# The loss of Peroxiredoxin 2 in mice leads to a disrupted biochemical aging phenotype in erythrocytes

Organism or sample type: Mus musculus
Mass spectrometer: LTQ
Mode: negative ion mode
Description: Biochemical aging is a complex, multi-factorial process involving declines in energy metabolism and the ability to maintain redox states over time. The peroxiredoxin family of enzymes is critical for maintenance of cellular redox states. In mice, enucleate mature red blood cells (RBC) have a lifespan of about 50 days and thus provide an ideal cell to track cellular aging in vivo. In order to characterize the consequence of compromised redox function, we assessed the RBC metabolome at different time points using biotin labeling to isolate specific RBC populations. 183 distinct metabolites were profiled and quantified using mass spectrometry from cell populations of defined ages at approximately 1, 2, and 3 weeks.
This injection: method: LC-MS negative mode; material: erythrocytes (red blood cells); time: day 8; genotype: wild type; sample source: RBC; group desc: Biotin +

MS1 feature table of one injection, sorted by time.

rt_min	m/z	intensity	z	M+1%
6.06	275.1	6.1e3	-	-
6.06	262.3	5.4e3	-	-
6.06	452.4	4.9e3	-	-
6.06	307.3	4.5e3	-	-
6.06	140.2	4.4e3	-	-
6.06	306.3	3.8e3	-	-
6.07	618.6	7.2e3	-	-
6.07	479.4	7.0e3	-	-
6.07	371.2	6.8e3	-	-
6.07	809.2	5.6e3	-	-
6.07	428.6	5.3e3	-	-
6.07	263.3	4.8e3	-	-
6.07	697.3	4.1e3	-	-
6.07	726.7	4.0e3	1	56
6.07	826.3	3.5e3	-	-
6.07	726.0	3.0e3	-	-
6.08	212.2	1.2e4	-	-
6.08	721.5	9.9e3	-	-
6.08	596.0	6.9e3	-	-
6.08	582.2	5.9e3	-	-
6.08	379.5	4.8e3	-	-
6.08	238.2	4.3e3	-	-
6.08	246.1	3.6e3	-	-
6.08	632.1	3.3e3	-	-
6.08	378.9	2.9e3	-	-
6.08	435.2	2.6e3	-	-
6.08	418.4	9.0e3	-	-
6.08	335.5	6.0e3	-	-
6.08	610.5	5.3e3	-	-
6.08	652.6	5.3e3	-	-
6.08	903.6	4.8e3	-	-
6.08	289.2	4.8e3	-	-
6.09	120.2	1.1e4	-	-
6.09	398.2	1.1e4	-	-
6.09	849.2	1.0e4	-	-
6.09	621.6	9.3e3	-	-
6.09	690.5	8.3e3	-	-
6.09	888.1	7.8e3	-	-
6.09	296.5	6.9e3	-	-
6.09	653.8	5.8e3	-	-
6.09	775.5	5.7e3	-	-
6.09	908.1	5.1e3	-	-
6.09	360.5	4.9e3	-	-
6.09	624.6	3.6e3	-	-
6.09	841.3	2.7e3	-	-
6.09	950.2	2.1e3	-	-
6.10	860.9	1.5e4	-	-
6.10	232.2	1.3e4	-	-
6.10	328.7	1.2e4	-	-
6.10	401.0	9.0e3	-	-
6.10	358.4	8.3e3	-	-
6.10	111.1	5.9e3	-	-
6.10	302.5	5.6e3	-	-
6.10	819.1	5.5e3	-	-
6.10	361.5	5.4e3	-	-
6.10	443.7	4.8e3	-	-
6.10	836.4	3.6e3	-	-
6.10	565.8	2.7e3	-	-
6.10	352.6	1.2e4	-	-
6.10	751.5	6.7e3	-	-
6.10	294.2	5.8e3	-	-
6.10	752.5	5.3e3	-	-
6.10	507.4	4.9e3	-	-
6.10	823.2	3.6e3	-	-
6.10	711.3	3.6e3	-	-
6.10	594.8	3.4e3	-	-
6.11	659.6	1.4e4	-	-
6.11	805.9	1.3e4	-	-
6.11	132.2	1.0e4	-	-
6.11	709.5	9.8e3	-	-
6.11	369.0	8.5e3	-	-
6.11	867.4	8.4e3	-	-
6.11	264.3	7.6e3	-	-
6.11	237.2	7.2e3	-	-
6.11	174.1	7.1e3	-	-
6.11	292.3	6.5e3	-	-
6.11	596.4	6.1e3	-	-
6.11	610.8	5.9e3	-	-
6.11	425.5	4.6e3	-	-
6.11	462.7	4.0e3	-	-
6.11	904.7	3.8e3	-	-
6.11	607.7	3.7e3	-	-
6.11	377.2	3.5e3	-	-
6.11	840.2	3.3e3	-	-
6.11	686.5	3.0e3	-	-
6.12	392.5	1.1e4	-	-
6.12	412.8	6.9e3	-	-
6.12	850.2	4.9e3	-	-
6.12	224.2	3.9e3	-	-
6.12	287.3	3.6e3	-	-
6.12	426.7	3.1e3	-	-
6.12	688.7	6.5e3	-	-
6.12	338.5	5.1e3	-	-
6.12	902.2	4.8e3	-	-
6.12	535.4	4.3e3	-	-
6.12	380.4	4.1e3	-	-
6.12	450.4	3.0e3	-	-
6.13	397.6	1.2e4	-	-
6.13	327.3	1.1e4	-	-
6.13	389.1	7.3e3	1	32
6.13	422.6	6.0e3	-	-
6.13	654.6	5.8e3	-	-
6.13	432.6	5.3e3	-	-
6.13	268.3	5.0e3	-	-
6.13	260.2	4.4e3	-	-
6.13	275.0	4.0e3	-	-
6.13	493.4	3.9e3	-	-
6.13	451.8	3.9e3	-	-
6.13	653.5	3.8e3	-	-
6.14	724.6	1.1e4	-	-
6.14	343.2	1.0e4	-	-
6.14	638.1	9.0e3	-	-
6.14	689.5	9.0e3	-	-
6.14	882.2	8.6e3	-	-
6.14	387.1	6.7e3	-	-
6.14	687.7	5.6e3	-	-
6.14	430.2	4.7e3	-	-
6.14	822.0	4.5e3	-	-
6.14	532.4	4.1e3	-	-
6.14	266.3	4.0e3	-	-
6.14	537.6	4.0e3	-	-
6.14	928.1	3.6e3	-	-
6.15	805.3	1.2e4	-	-
6.15	207.1	1.0e4	-	-
6.15	393.0	8.7e3	-	-
6.15	280.4	8.0e3	-	-
6.15	230.2	7.8e3	-	-
6.15	708.1	7.5e3	-	-
6.15	864.6	7.4e3	-	-
6.15	695.2	6.8e3	-	-
6.15	665.6	6.8e3	-	-
6.15	521.5	6.7e3	-	-
6.15	440.1	6.4e3	-	-
6.15	416.3	5.2e3	-	-
6.15	358.7	5.0e3	-	-
6.15	748.8	4.6e3	-	-
6.15	455.6	4.2e3	-	-
6.15	890.1	3.7e3	1	68
6.15	639.4	3.7e3	-	-
6.15	388.1	3.7e3	-	-
6.15	895.1	3.3e3	-	-
6.15	847.6	1.3e4	-	-
6.15	806.4	1.1e4	-	-
6.15	632.6	9.3e3	-	-
6.15	668.6	7.4e3	-	-
6.15	460.5	6.7e3	-	-
6.15	903.0	6.5e3	-	-
6.15	709.4	5.9e3	-	-
6.15	653.9	4.9e3	-	-
6.15	391.4	4.6e3	-	-
6.16	180.2	1.1e4	-	-
6.16	633.8	8.4e3	-	-
6.16	668.3	8.0e3	1	29
6.16	694.4	7.7e3	-	-
6.16	777.0	5.1e3	-	-
6.16	428.8	4.9e3	-	-
6.16	562.7	4.7e3	-	-
6.16	402.3	4.5e3	-	-
6.16	610.5	4.2e3	-	-
6.16	682.8	4.2e3	-	-
6.16	489.8	4.2e3	-	-
6.16	376.3	4.1e3	-	-
6.16	235.2	4.0e3	-	-
6.16	704.5	3.9e3	-	-
6.16	673.8	3.8e3	-	-
6.16	683.5	3.7e3	-	-
6.16	379.2	3.7e3	-	-
6.16	550.7	2.4e3	-	-
6.17	339.3	1.2e4	-	-
6.17	400.6	1.1e4	-	-
6.17	865.9	8.4e3	-	-
6.17	592.6	8.1e3	1	47
6.17	695.7	5.8e3	-	-
6.17	438.1	5.0e3	-	-
6.17	356.1	4.9e3	-	-
6.17	393.6	4.7e3	-	-
6.17	530.8	3.2e3	-	-
6.17	398.8	1.5e4	-	-
6.17	636.9	1.0e4	-	-
6.17	343.4	9.0e3	-	-
6.17	732.6	5.7e3	-	-
6.17	879.3	5.3e3	-	-
6.17	705.3	5.1e3	-	-
6.17	785.7	2.9e3	-	-
6.18	526.2	9.9e3	-	-
6.18	267.3	9.0e3	-	-
6.18	208.2	8.0e3	-	-
6.18	819.3	7.0e3	-	-
6.18	678.8	6.6e3	-	-
6.18	689.9	6.4e3	-	-
6.18	666.5	5.8e3	-	-
6.18	265.3	4.9e3	-	-
6.18	675.8	4.1e3	-	-
6.18	512.6	3.6e3	-	-
6.18	216.2	3.6e3	-	-
6.18	504.6	3.6e3	-	-
6.18	631.5	2.3e3	-	-
6.18	848.2	1.5e4	-	-
6.18	105.9	1.2e4	-	-
6.18	374.5	9.2e3	-	-
